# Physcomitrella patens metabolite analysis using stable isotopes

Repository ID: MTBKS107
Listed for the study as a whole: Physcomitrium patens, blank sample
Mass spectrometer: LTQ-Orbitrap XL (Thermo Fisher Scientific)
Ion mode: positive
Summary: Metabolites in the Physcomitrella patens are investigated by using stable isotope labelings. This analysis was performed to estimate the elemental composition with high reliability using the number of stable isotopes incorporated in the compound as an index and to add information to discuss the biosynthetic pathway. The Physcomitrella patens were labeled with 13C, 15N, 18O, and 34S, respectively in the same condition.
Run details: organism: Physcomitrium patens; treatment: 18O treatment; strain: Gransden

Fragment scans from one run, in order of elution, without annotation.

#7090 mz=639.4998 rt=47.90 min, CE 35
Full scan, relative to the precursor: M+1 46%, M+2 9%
**very strong** 621.409 547.454
**strong** 529.495 565.521
**medium** 287.261 555.427 285.303 335.250 527.361 541.440

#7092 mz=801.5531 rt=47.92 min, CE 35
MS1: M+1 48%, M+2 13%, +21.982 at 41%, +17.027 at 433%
**very strong** 639.583 783.614 758.313 660.622
**strong** 659.639 678.654 782.921 765.686 621.760 747.429

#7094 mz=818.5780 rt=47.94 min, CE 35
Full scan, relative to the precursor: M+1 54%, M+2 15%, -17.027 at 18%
**very strong** 639.417
**strong** 335.251 621.481
**medium** 361.300 783.348 547.369

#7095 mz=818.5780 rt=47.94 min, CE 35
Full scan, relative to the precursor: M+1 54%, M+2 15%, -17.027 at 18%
**very strong** 640.415
**strong** 646.735 540.336 421.049 613.418 359.069 784.658 660.255 503.844 523.194

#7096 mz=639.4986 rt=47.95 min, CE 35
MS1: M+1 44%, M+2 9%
**very strong** 621.453 547.397
**strong** 529.412
**medium** 565.473 337.352 541.377 555.434 335.324 287.300 285.228

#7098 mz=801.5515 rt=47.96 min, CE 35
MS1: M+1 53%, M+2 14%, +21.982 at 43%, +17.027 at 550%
**very strong** 639.467 758.385 660.476 765.610 783.279
**strong** 757.121 747.203 783.915 673.419 491.459

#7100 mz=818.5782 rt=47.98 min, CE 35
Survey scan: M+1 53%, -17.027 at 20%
**very strong** 639.399
**strong** 335.261 621.408
**medium** 783.307 361.331 547.395 337.230

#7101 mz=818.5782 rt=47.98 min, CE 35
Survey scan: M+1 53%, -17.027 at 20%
**very strong** 640.594 784.086 639.549 801.619 622.540
**strong** 784.727 564.332 563.301 531.573 336.314

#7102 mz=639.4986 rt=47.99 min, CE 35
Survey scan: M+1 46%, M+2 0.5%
**very strong** 621.403
**strong** 547.387 529.418
**medium** 565.489 335.327 555.515 287.323 541.381 285.288 603.411

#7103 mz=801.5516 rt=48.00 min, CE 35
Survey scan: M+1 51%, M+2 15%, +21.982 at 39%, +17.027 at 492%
**very strong** 783.395 639.512
**strong** 660.622 765.445 758.360 747.230 377.443
**medium** 659.764 683.391 647.624

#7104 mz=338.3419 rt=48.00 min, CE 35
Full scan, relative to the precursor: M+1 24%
**very strong** 321.372 303.309
**strong** 320.721
**medium** 240.270 212.174 254.213 177.152 149.132 268.303 191.133

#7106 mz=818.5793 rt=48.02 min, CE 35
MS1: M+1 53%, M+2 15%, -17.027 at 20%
**very strong** 639.425
**strong** 335.269 621.547
**medium** 361.335 783.439 547.402

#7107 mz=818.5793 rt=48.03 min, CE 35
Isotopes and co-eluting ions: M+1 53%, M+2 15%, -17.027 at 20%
**very strong** 640.537
**strong** 362.271
**medium** 622.343 783.430 553.223 411.349 336.177 542.510 800.480 524.635

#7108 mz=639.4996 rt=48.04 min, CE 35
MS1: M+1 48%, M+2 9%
**very strong** 621.481
**strong** 547.450 529.514
**medium** 565.470 287.272 555.394 541.495 335.299 603.479 337.232

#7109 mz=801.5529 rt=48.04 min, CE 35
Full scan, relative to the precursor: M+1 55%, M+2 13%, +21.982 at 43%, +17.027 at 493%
**very strong** 783.587 639.490 758.364 660.713 765.237
**strong** 782.877 547.376 659.666 729.609 675.599

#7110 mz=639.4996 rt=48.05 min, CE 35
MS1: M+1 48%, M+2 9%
**very strong** 621.435 622.484 547.400
**strong** 548.474 529.361 565.426 566.403
**medium** 530.405 541.354 335.187

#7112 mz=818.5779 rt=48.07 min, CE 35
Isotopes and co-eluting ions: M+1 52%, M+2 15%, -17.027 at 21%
**very strong** 639.384
**strong** 335.240
**medium** 621.449 361.215 783.360 547.483 337.374

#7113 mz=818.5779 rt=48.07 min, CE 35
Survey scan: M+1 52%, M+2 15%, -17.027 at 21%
**very strong** 640.439
**strong** 489.544 450.719 799.478 703.665 801.576 335.097 726.309 657.485 286.154

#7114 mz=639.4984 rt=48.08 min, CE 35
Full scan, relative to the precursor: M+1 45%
**very strong** 621.436 547.488
**strong** 529.451
**medium** 565.482 287.320 337.314 335.307 359.254 285.200 487.463

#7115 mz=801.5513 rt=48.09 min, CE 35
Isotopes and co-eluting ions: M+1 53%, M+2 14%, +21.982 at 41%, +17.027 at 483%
**very strong** 639.348
**strong** 783.361 747.038 765.595 792.449
**medium** 705.377 758.509 660.578 757.251 637.364

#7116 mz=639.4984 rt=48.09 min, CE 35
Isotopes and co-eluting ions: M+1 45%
**very strong** 621.460 622.506 547.402
**strong** 548.500 565.502
**medium** 529.526 530.395 566.508 285.344 335.224

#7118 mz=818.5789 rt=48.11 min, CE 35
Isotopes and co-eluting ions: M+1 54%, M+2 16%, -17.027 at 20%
**very strong** 639.407
**strong** 335.326 621.525
**medium** 361.308 783.323 547.427 337.226

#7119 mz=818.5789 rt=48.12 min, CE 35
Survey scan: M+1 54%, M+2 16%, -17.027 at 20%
**very strong** 640.283
**strong** 335.250 493.489 663.427 505.420 678.680
**medium** 659.864 632.363 622.795 691.681

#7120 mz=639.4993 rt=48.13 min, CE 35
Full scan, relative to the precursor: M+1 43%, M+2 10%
**very strong** 621.425
**strong** 547.483
**medium** 529.551 565.476 335.359 287.310 555.369 285.354 337.272 541.448

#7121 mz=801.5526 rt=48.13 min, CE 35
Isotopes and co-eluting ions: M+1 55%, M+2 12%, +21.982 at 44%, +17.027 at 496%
**very strong** 783.316 639.487
**strong** 765.318 660.450 758.659 729.654
**medium** 723.410 678.547 381.434 267.081

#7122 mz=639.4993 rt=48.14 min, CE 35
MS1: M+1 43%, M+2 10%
**very strong** 621.524 622.496 547.408
**strong** 548.524 529.116
**medium** 530.490 566.533 565.481 287.261 335.346

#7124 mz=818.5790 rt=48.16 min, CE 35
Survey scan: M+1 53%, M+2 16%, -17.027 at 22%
**very strong** 639.460
**strong** 335.266 621.450
**medium** 361.348 783.402 547.501 337.365

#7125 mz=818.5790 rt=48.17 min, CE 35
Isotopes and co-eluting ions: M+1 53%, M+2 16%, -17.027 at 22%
**very strong** 800.886 784.465 336.372 711.035 640.452
**strong** 639.495 782.972 551.096 780.953 524.149

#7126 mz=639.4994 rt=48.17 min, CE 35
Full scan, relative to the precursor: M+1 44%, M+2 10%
**very strong** 621.403 547.406
**strong** 529.445
**medium** 565.444 555.468 335.229 541.509 337.246 285.303 287.285

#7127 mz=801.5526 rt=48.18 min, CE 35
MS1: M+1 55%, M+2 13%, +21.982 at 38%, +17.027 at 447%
**very strong** 639.309 783.466 660.651
**strong** 747.448 758.546 765.426 678.574 637.581 723.570 659.390
